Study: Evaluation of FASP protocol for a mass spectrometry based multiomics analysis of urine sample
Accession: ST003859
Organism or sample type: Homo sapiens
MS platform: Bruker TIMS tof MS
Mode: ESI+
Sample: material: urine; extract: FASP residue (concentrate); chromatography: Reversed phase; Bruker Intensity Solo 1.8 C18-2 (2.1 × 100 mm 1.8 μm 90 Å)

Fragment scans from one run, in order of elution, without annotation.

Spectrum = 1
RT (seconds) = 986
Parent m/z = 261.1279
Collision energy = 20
mass | Height
121.1001 | 44
130.0427 | 10
244.1863 | 10
261.1284 | 100
//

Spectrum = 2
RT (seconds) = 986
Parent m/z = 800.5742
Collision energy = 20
mass | Height
184.0717 | 100
185.0756 | 9
781.5452 | 4
782.5602 | 7
783.5665 | 4
800.5809 | 5
//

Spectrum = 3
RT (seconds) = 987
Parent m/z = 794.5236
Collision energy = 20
mass | Height
43.0535 | 6
56.0591 | 6
86.0963 | 5
121.1006 | 5
124.9973 | 9
135.1187 | 7
146.9804 | 16
155.1063 | 7
162.9542 | 6
184.0720 | 100
261.2198 | 5
271.1964 | 6
478.3293 | 7
505.2711 | 5
573.4795 | 5
577.5178 | 6
597.4802 | 6
611.4579 | 21
612.4662 | 10
613.4761 | 23
614.4753 | 9
625.5264 | 7
667.4814 | 6
721.4713 | 6
726.5496 | 5
735.4528 | 10
748.4845 | 5
759.5643 | 7
780.5436 | 29
781.5399 | 7
781.5591 | 9
782.5598 | 12
784.5796 | 7
792.5818 | 12
794.5258 | 30
//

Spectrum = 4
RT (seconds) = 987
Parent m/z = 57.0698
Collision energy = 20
mass | Height
41.0329 | 100
46.7690 | 100
//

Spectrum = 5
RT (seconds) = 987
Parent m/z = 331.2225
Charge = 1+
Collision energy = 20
mass | Height
55.0564 | 12
71.0858 | 39
175.1097 | 25
189.1596 | 31
297.8056 | 9
314.0091 | 45
331.2220 | 100
//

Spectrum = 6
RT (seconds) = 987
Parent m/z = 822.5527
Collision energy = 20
mass | Height
45.0334 | 8
86.0975 | 9
108.0914 | 11
146.9785 | 23
162.9547 | 9
184.0722 | 100
226.9464 | 7
240.0926 | 6
267.2632 | 6
309.1847 | 6
317.0417 | 7
563.9172 | 6
601.5071 | 13
620.5867 | 6
621.4797 | 6
622.4839 | 9
637.4744 | 31
638.4799 | 10
638.5767 | 16
639.4670 | 6
639.4891 | 19
639.5343 | 6
640.4927 | 8
641.5048 | 9
641.5972 | 9
653.6016 | 8
755.5355 | 6
763.4774 | 12
764.4877 | 8
765.4814 | 9
804.5392 | 12
805.5547 | 15
807.5604 | 17
820.5260 | 19
820.6968 | 9
822.5535 | 25
//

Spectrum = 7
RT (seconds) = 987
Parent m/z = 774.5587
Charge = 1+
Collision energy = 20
mass | Height
124.9976 | 6
184.0717 | 100
185.0754 | 9
756.5463 | 25
757.5482 | 6
772.5377 | 5
//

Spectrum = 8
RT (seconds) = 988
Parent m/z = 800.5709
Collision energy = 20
mass | Height
146.9799 | 9
184.0721 | 100
782.5598 | 11
798.5507 | 5
800.5652 | 5
//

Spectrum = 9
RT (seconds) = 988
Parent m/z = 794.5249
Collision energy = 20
mass | Height
40.9607 | 8
86.0949 | 26
97.1012 | 9
146.9800 | 89
184.0719 | 100
184.0959 | 8
226.9480 | 10
257.1479 | 9
341.2031 | 10
536.4934 | 8
542.4827 | 14
573.4753 | 13
589.5403 | 10
597.4760 | 19
598.4777 | 11
611.4608 | 37
612.4683 | 9
613.4744 | 48
614.4796 | 19
621.4802 | 25
626.5815 | 9
725.5504 | 11
735.4479 | 10
737.4705 | 9
751.5770 | 18
753.5802 | 12
758.5644 | 10
780.5491 | 53
781.5355 | 19
781.5569 | 10
782.5614 | 41
794.5238 | 65
//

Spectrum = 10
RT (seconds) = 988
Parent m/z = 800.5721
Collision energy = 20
mass | Height
124.9989 | 6
184.0717 | 100
185.0756 | 9
782.5623 | 17
798.5529 | 5
800.5763 | 5
//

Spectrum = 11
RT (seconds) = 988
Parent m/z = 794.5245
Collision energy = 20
mass | Height
57.0694 | 7
71.0726 | 5
86.0958 | 7
104.1062 | 10
124.9987 | 14
146.9815 | 58
147.9812 | 4
184.0713 | 100
184.6942 | 6
185.0763 | 8
187.0124 | 5
413.2007 | 4
542.4839 | 5
600.5021 | 5
609.5166 | 6
611.4606 | 23
612.4634 | 20
613.4717 | 25
614.4792 | 5
621.4863 | 7
725.5608 | 5
735.4542 | 7
737.4657 | 9
776.5963 | 5
780.5452 | 17
781.5436 | 13
782.5311 | 5
782.5573 | 16
783.5709 | 5
784.5735 | 8
792.5797 | 8
794.5221 | 13
//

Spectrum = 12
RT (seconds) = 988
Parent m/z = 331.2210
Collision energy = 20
mass | Height
51.9393 | 86
67.9452 | 16
135.0018 | 75
212.0751 | 16
249.7611 | 16
311.3220 | 16
318.7508 | 16
331.2190 | 100
//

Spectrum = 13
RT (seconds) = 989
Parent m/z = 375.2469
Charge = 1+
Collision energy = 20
mass | Height
58.0725 | 2
81.0698 | 1
141.1535 | 1
149.9913 | 1
232.1562 | 1
264.1324 | 4
275.8260 | 5
375.2467 | 100
//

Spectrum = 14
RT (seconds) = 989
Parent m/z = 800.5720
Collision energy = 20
mass | Height
86.0964 | 6
104.1046 | 5
124.9988 | 6
146.9798 | 6
184.0718 | 100
185.0743 | 10
780.5454 | 8
782.5618 | 18
783.5652 | 4
798.5572 | 5
//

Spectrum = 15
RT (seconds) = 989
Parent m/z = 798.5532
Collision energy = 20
mass | Height
124.9982 | 6
184.0719 | 100
185.0740 | 8
613.4767 | 7
614.4775 | 6
780.5436 | 16
781.5461 | 8
782.5653 | 9
783.5657 | 6
796.5393 | 12
//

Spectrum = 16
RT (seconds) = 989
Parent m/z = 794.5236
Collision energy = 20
mass | Height
136.1203 | 9
146.9801 | 47
147.9812 | 9
184.0715 | 100
239.2349 | 8
441.2291 | 7
442.4015 | 11
542.4863 | 11
575.4951 | 10
597.4762 | 8
598.4891 | 8
611.4629 | 24
611.4935 | 8
612.4660 | 15
612.5612 | 9
613.4766 | 40
614.4702 | 8
621.4786 | 23
625.5086 | 8
650.5598 | 8
737.4705 | 10
778.4008 | 10
780.5422 | 31
781.5452 | 22
783.5651 | 20
792.5819 | 9
794.5191 | 25
//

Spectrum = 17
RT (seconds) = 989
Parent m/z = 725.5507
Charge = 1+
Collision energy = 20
mass | Height
86.0979 | 12
90.9756 | 13
146.9791 | 17
151.1449 | 14
184.0715 | 100
287.2332 | 12
357.1969 | 11
359.2114 | 12
364.2565 | 13
367.3352 | 9
391.2698 | 15
438.2199 | 10
502.4946 | 14
540.4663 | 11
541.5328 | 10
542.4899 | 15
542.5091 | 16
543.4703 | 7
543.4956 | 6
544.3640 | 9
544.4998 | 9
546.3641 | 8
546.8200 | 11
548.3981 | 13
627.4518 | 9
661.5466 | 10
664.4728 | 7
666.4778 | 16
668.4857 | 25
723.5392 | 34
723.5978 | 8
723.7015 | 6
725.5461 | 52
//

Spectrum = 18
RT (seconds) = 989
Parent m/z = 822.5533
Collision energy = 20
mass | Height
57.0331 | 7
124.9978 | 12
146.9826 | 21
164.9514 | 8
172.1128 | 9
184.0715 | 100
264.2686 | 7
509.2957 | 11
575.4933 | 8
625.5606 | 7
637.4769 | 23
638.4889 | 8
638.5490 | 8
639.4570 | 8
639.4932 | 43
640.4933 | 12
641.5080 | 8
653.5936 | 11
754.5331 | 7
761.4694 | 8
763.4789 | 10
764.4846 | 10
765.4734 | 8
780.5432 | 8
804.5517 | 13
805.5488 | 16
806.5609 | 11
806.5994 | 8
808.5851 | 10
810.6452 | 14
811.5905 | 10
812.6008 | 10
815.6697 | 8
820.5159 | 29
820.5733 | 8
822.5508 | 49
//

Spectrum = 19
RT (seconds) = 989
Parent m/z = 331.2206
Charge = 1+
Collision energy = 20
mass | Height
41.0370 | 98
81.0674 | 72
149.1306 | 62
331.2231 | 100
//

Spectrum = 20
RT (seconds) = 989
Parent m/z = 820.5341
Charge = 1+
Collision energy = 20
mass | Height
85.0679 | 4
86.0963 | 4
145.0983 | 5
146.9814 | 8
184.0719 | 100
185.0723 | 4
382.1540 | 5
384.2259 | 5
599.4969 | 5
613.6056 | 4
626.5766 | 5
629.5463 | 5
633.5742 | 6
635.4575 | 5
636.4568 | 7
637.4708 | 9
638.4745 | 8
638.5793 | 9
639.4920 | 20
640.4824 | 4
653.5965 | 6
750.5319 | 5
776.5593 | 4
801.5801 | 6
804.5455 | 12
805.5314 | 5
805.5489 | 5
806.5626 | 6
808.6298 | 4
818.5228 | 7
818.5895 | 16
818.6379 | 6
820.5392 | 21
//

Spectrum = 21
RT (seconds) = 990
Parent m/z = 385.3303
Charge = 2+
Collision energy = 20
mass | Height
46.8453 | 7
54.0293 | 7
69.3201 | 7
71.0493 | 31
72.2263 | 7
118.4720 | 7
126.0221 | 39
184.0721 | 100
185.0785 | 20
199.7975 | 7
249.8018 | 11
255.0999 | 7
256.8488 | 16
260.1047 | 7
262.2506 | 40
263.6860 | 7
264.2660 | 96
265.2701 | 38
341.3680 | 31
368.3764 | 27
390.8836 | 8
435.1551 | 25
553.2706 | 7
568.4907 | 7
592.0083 | 7
629.3055 | 7
694.5017 | 7
//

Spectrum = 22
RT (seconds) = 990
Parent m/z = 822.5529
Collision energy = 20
mass | Height
40.9613 | 10
146.9805 | 17
162.9539 | 26
181.0316 | 8
184.0721 | 100
445.3018 | 9
467.2715 | 10
507.2547 | 9
511.2341 | 9
637.4774 | 26
638.4711 | 10
638.5785 | 10
639.4923 | 62
640.4938 | 17
640.5936 | 23
641.5054 | 16
641.6030 | 13
652.5886 | 16
653.5989 | 18
713.0977 | 10
753.0756 | 11
762.5075 | 9
763.4874 | 10
776.5807 | 10
780.5422 | 10
804.5472 | 9
805.5490 | 10
806.5557 | 11
807.5656 | 9
808.5701 | 9
809.5859 | 8
809.6378 | 16
820.5364 | 40
820.5869 | 12
822.5521 | 26
//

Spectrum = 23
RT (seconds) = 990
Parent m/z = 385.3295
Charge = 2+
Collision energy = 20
mass | Height
43.0165 | 34
57.0692 | 87
71.0876 | 70
124.9989 | 28
128.8749 | 6
164.1809 | 6
172.1189 | 22
181.1779 | 6
184.0709 | 100
196.1486 | 6
253.6760 | 6
262.2512 | 30
264.2664 | 35
265.2783 | 32
270.4256 | 6
329.5517 | 7
352.3124 | 6
373.3874 | 6
425.0801 | 6
479.3518 | 6
504.4483 | 6
533.4254 | 6
559.9562 | 6
628.3911 | 6
643.0455 | 6
655.1586 | 6
660.6372 | 6
//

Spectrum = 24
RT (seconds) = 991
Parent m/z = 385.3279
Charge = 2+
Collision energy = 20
mass | Height
43.0560 | 40
45.0333 | 22
57.0695 | 21
60.0789 | 4
92.0559 | 12
113.0963 | 10
124.9996 | 27
184.0710 | 100
236.2343 | 6
250.2500 | 18
251.2486 | 15
264.2679 | 20
277.2156 | 8
331.1233 | 11
388.3985 | 9
416.2827 | 9
//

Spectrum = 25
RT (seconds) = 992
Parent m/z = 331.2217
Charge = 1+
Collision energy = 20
mass | Height
42.0344 | 53
45.0335 | 74
50.9797 | 15
55.0167 | 100
62.9590 | 15
184.0712 | 50
188.0627 | 15
331.2206 | 84
//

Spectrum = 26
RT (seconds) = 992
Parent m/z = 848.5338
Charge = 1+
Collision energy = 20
mass | Height
146.9820 | 58
164.9190 | 19
184.0727 | 99
199.0939 | 20
252.8685 | 16
335.2218 | 19
354.3041 | 15
466.2398 | 20
505.2255 | 15
569.5068 | 13
575.5002 | 31
576.5042 | 19
577.5161 | 15
597.4771 | 82
598.4835 | 20
599.4926 | 28
639.5817 | 15
664.4971 | 30
664.5643 | 37
666.5124 | 39
721.4770 | 22
734.5023 | 13
757.9920 | 15
780.5427 | 100
782.5629 | 35
787.5574 | 17
788.5446 | 16
792.6242 | 15
821.6740 | 16
830.5609 | 31
831.6292 | 15
832.5786 | 22
834.5646 | 17
846.5514 | 49
846.6343 | 14
848.5273 | 76
//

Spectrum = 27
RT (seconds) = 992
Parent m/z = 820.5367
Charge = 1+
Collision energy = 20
mass | Height
81.0691 | 7
86.0966 | 6
119.0836 | 4
146.9805 | 13
184.0719 | 100
185.0739 | 5
206.0569 | 4
557.3699 | 5
599.5045 | 6
627.5237 | 6
627.5776 | 5
635.4648 | 7
637.4764 | 19
637.5253 | 4
638.4816 | 17
638.5459 | 4
639.4935 | 19
640.4970 | 6
652.5959 | 13
653.5955 | 6
654.4952 | 9
654.6190 | 5
732.5009 | 4
761.4789 | 7
800.5704 | 7
804.5508 | 11
805.5521 | 9
806.5587 | 6
808.5706 | 5
818.5178 | 6
818.5845 | 16
818.7053 | 7
820.5298 | 31
//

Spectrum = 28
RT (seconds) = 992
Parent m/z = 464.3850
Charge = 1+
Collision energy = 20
mass | Height
40.0582 | 1
77.0350 | 1
124.9987 | 5
158.0169 | 1
242.2816 | 5
267.2042 | 5
281.2846 | 1
368.1856 | 4
374.3599 | 1
387.0802 | 5
406.0463 | 1
417.9648 | 1
447.2705 | 3
464.3838 | 100
//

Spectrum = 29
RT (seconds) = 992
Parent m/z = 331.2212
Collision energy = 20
mass | Height
41.9624 | 7
220.9180 | 7
331.2208 | 100
//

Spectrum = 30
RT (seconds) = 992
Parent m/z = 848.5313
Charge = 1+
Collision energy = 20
mass | Height
146.9790 | 29
184.0706 | 26
240.1364 | 25
465.2345 | 43
524.3090 | 23
575.4999 | 22
577.5159 | 21
597.4796 | 22
626.5809 | 22
640.5961 | 24
652.4630 | 24
663.4866 | 23
664.5574 | 23
665.5046 | 38
665.5663 | 27
667.5099 | 25
667.5667 | 25
721.4676 | 25
722.4697 | 62
723.4991 | 20
780.5419 | 100
781.5507 | 54
782.5677 | 31
783.5610 | 38
789.4958 | 38
790.4827 | 33
791.5052 | 33
804.5413 | 19
821.6503 | 26
823.7029 | 23
827.5512 | 23
833.0888 | 19
835.6775 | 27
846.5457 | 67
846.6394 | 21
848.5312 | 54
//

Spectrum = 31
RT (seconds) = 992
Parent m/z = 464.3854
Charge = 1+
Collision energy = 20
mass | Height
71.0845 | 6
87.1143 | 1
137.8935 | 1
149.9966 | 3
157.0763 | 4
180.1463 | 5
184.0709 | 4
265.2606 | 1
280.2364 | 1
280.8261 | 1
419.2641 | 6
445.3649 | 5
464.3842 | 100
//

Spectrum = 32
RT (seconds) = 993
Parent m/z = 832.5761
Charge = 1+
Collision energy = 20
mass | Height
67.0544 | 13
86.0964 | 28
123.1154 | 15
133.0870 | 12
146.9815 | 51
163.1451 | 12
184.0738 | 67
445.3651 | 12
625.5187 | 12
629.5474 | 17
647.4962 | 28
648.5032 | 23
648.5673 | 12
649.5040 | 19
650.5201 | 14
650.5810 | 20
651.5148 | 26
651.5829 | 20
652.4854 | 18
652.5345 | 14
652.5927 | 97
681.1884 | 13
705.4756 | 12
747.4958 | 13
774.5058 | 13
776.5899 | 30
788.5401 | 12
797.5123 | 14
806.5291 | 13
806.5569 | 16
808.5784 | 15
809.6486 | 11
817.6295 | 13
825.5750 | 13
830.5590 | 46
832.5712 | 100
//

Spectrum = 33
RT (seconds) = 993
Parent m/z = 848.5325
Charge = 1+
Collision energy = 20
mass | Height
57.0709 | 24
124.9987 | 18
130.0479 | 31
139.1461 | 24
146.9802 | 84
184.0719 | 49
185.0729 | 42
201.1103 | 17
206.0505 | 19
309.1305 | 19
330.0250 | 19
373.1196 | 26
498.2227 | 23
502.3250 | 20
563.5015 | 20
575.4996 | 30
597.4846 | 68
598.4890 | 27
626.5131 | 18
663.4996 | 19
664.4907 | 44
666.5204 | 38
666.6426 | 19
721.4785 | 24
726.5541 | 20
780.5374 | 100
780.5932 | 26
781.5428 | 52
788.5809 | 18
790.4996 | 24
822.5440 | 27
831.5425 | 21
833.6740 | 22
846.5521 | 22
846.9786 | 38
848.5319 | 62
//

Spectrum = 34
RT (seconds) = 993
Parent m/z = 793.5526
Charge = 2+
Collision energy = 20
mass | Height
125.0002 | 7
146.9804 | 58
184.0721 | 100
185.0748 | 31
576.4812 | 7
598.4786 | 7
599.4847 | 13
601.5063 | 13
606.5553 | 13
607.5619 | 7
611.4587 | 34
612.4598 | 17
613.4775 | 27
614.4819 | 7
621.4722 | 9
624.5511 | 8
705.4796 | 8
725.5574 | 11
734.5194 | 9
735.4749 | 13
736.4491 | 8
737.4620 | 7
780.5437 | 39
781.5472 | 17
782.5551 | 36
783.5679 | 13
791.5646 | 13
795.5263 | 23
796.5378 | 46
797.5367 | 8
804.5464 | 25
805.5504 | 16
806.5578 | 12
808.5734 | 9
809.6313 | 7
849.9551 | 7
//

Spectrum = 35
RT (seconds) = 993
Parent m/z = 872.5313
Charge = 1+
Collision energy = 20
mass | Height
146.9792 | 21
184.0730 | 22
185.0080 | 35
226.9479 | 15
227.1776 | 19
283.1111 | 21
316.2809 | 27
393.2994 | 19
489.2344 | 15
599.4999 | 44
600.5048 | 35
621.4772 | 100
622.4044 | 20
622.4902 | 15
625.5652 | 26
650.5955 | 17
653.5829 | 19
699.5143 | 20
745.4810 | 47
746.4778 | 19
747.4801 | 36
749.5714 | 17
775.5735 | 28
776.5856 | 16
780.5323 | 19
781.5507 | 15
785.5806 | 15
804.5441 | 51
805.5537 | 74
810.4944 | 21
813.5087 | 17
815.5042 | 17
835.6659 | 26
836.6576 | 15
838.6686 | 29
872.5358 | 49
//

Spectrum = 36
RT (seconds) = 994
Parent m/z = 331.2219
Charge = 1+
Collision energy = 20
mass | Height
57.0710 | 60
70.0207 | 9
220.0312 | 9
331.2188 | 100
//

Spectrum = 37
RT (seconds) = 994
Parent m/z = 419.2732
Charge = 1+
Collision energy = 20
mass | Height
52.9808 | 1
53.0061 | 5
55.0528 | 3
56.0490 | 8
139.0587 | 1
163.0143 | 8
174.9870 | 5
175.0014 | 7
184.0686 | 8
186.0011 | 5
207.0921 | 1
213.0233 | 7
237.0219 | 6
238.0630 | 1
251.0268 | 7
253.1869 | 3
269.2477 | 10
293.1293 | 6
316.1582 | 5
317.1761 | 7
326.9780 | 6
360.1803 | 6
364.2544 | 6
369.3709 | 7
371.1751 | 2
374.4329 | 1
382.3109 | 5
419.2731 | 100
//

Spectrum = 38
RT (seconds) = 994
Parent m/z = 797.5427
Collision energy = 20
mass | Height
124.9975 | 10
146.9799 | 7
184.0716 | 100
612.4632 | 5
613.4779 | 16
758.5684 | 4
780.5471 | 9
782.5594 | 5
795.5291 | 6
797.5501 | 7
//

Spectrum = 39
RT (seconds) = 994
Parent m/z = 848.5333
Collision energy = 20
mass | Height
43.0538 | 28
45.0334 | 18
59.0724 | 22
129.0693 | 18
146.9812 | 100
170.9942 | 26
179.1424 | 27
184.0723 | 55
214.1631 | 18
233.9964 | 22
271.0071 | 20
501.3077 | 23
575.5043 | 42
576.5051 | 18
597.4796 | 90
599.4853 | 37
600.4976 | 19
629.5494 | 19
663.4852 | 38
664.4941 | 27
664.6062 | 19
665.5049 | 51
665.5614 | 31
666.5170 | 40
669.4691 | 23
694.5024 | 19
721.4641 | 32
737.4448 | 27
780.5464 | 68
780.5868 | 29
781.5419 | 26
782.5443 | 39
788.4609 | 22
846.5542 | 25
846.6319 | 34
848.5377 | 66
//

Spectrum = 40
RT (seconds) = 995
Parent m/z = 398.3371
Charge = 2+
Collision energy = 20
mass | Height
41.0392 | 10
45.0337 | 18
45.0418 | 13
57.0700 | 8
60.0456 | 8
60.0793 | 11
61.0398 | 8
70.0615 | 8
73.0271 | 10
85.1005 | 12
87.0995 | 9
98.9822 | 9
109.0989 | 14
118.9186 | 13
125.0005 | 10
135.0804 | 14
135.1168 | 6
144.5692 | 7
163.1452 | 8
165.0906 | 11
166.0670 | 5
184.0723 | 100
185.0755 | 14
250.2507 | 5
262.2504 | 17
263.2506 | 6
263.2624 | 5
264.1349 | 5
264.2658 | 29
292.2336 | 6
354.3662 | 13
391.2715 | 6
400.3115 | 9
504.3335 | 5
//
